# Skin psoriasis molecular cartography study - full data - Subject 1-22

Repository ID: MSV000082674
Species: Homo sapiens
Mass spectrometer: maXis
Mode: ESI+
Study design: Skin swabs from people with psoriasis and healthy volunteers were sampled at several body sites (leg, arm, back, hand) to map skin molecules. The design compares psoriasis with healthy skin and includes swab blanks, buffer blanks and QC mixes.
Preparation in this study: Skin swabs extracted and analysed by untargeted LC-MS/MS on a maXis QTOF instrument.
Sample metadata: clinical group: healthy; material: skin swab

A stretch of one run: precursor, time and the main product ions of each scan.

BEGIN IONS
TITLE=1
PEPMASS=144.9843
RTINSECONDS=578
121.9646 100
103.9561 23
104.0397 20
131.9610 18
END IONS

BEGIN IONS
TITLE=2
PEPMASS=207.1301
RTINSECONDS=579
165.1145 100
166.0964 31
109.1002 18
END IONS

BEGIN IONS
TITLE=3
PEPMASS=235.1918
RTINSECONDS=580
190.0209 100
86.0973 76
87.9745 58
168.0426 56
87.0976 47
105.0040 46
124.0733 43
148.0048 43
END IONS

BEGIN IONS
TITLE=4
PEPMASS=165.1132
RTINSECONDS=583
165.1151 100
124.0857 43
122.0860 15
95.0652 13
125.0721 9
END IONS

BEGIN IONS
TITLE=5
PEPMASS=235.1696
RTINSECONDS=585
87.9749 100
86.0969 90
147.0105 58
216.1706 48
151.0154 47
148.0138 46
168.0338 21
END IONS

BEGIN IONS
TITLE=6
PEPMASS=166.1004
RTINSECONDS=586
166.0984 100
124.0852 18
126.0772 5
125.0876 4
END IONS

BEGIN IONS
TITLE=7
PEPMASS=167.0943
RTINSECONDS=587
124.0878 100
151.0119 81
167.0910 80
151.0511 50
108.0644 47
150.0652 33
126.0700 32
END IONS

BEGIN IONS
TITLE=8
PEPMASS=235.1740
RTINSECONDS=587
86.0973 100
147.0141 42
169.0441 32
191.0209 30
148.0094 27
104.0094 23
END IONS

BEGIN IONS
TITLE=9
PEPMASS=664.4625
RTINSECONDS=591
495.2609 100
664.4653 87
551.3270 80
327.0799 62
383.1328 54
607.3937 50
439.2008 50
384.1497 39
552.3423 38
497.2870 34
495.3008 30
496.2762 29
251.0667 27
623.0239 24
608.3875 23
457.9767 23
395.1151 20
307.1176 18
607.5829 17
267.1231 16
608.4475 16
532.4807 15
END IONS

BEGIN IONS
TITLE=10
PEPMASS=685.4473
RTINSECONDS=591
256.0399 100
517.2972 93
609.3958 87
442.2974 73
330.0891 72
608.4052 72
287.9936 70
595.7653 70
175.1284 68
544.1576 65
370.9430 63
253.9967 55
522.9639 53
498.2920 47
440.2010 43
610.4264 43
665.4542 43
666.4805 42
517.2205 37
664.4840 35
673.8153 28
448.9706 22
END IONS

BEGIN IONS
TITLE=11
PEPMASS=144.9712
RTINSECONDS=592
121.9656 100
103.9539 14
123.9626 7
123.9766 7
END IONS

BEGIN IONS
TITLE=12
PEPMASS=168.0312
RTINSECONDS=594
151.0105 100
152.0053 44
109.0004 21
83.0183 12
127.1595 8
END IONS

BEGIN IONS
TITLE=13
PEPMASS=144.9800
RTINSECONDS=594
144.9822 100
121.9667 79
104.0442 10
122.9591 6
END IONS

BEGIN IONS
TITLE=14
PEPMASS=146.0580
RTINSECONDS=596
121.9657 100
123.9613 73
104.0430 31
131.9632 24
105.9497 19
146.0598 17
END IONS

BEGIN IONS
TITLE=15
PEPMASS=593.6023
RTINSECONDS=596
310.3116 100
593.6029 89
328.3428 27
311.3069 18
312.3338 17
425.8737 16
170.0353 15
591.3774 15
309.3299 14
327.3414 11
299.3100 10
END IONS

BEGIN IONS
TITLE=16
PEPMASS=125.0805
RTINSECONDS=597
108.0823 100
END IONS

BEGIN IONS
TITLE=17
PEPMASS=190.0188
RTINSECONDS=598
147.0182 100
147.0549 81
104.0469 79
172.0284 64
87.9741 56
104.0069 55
105.0027 52
162.1180 49
END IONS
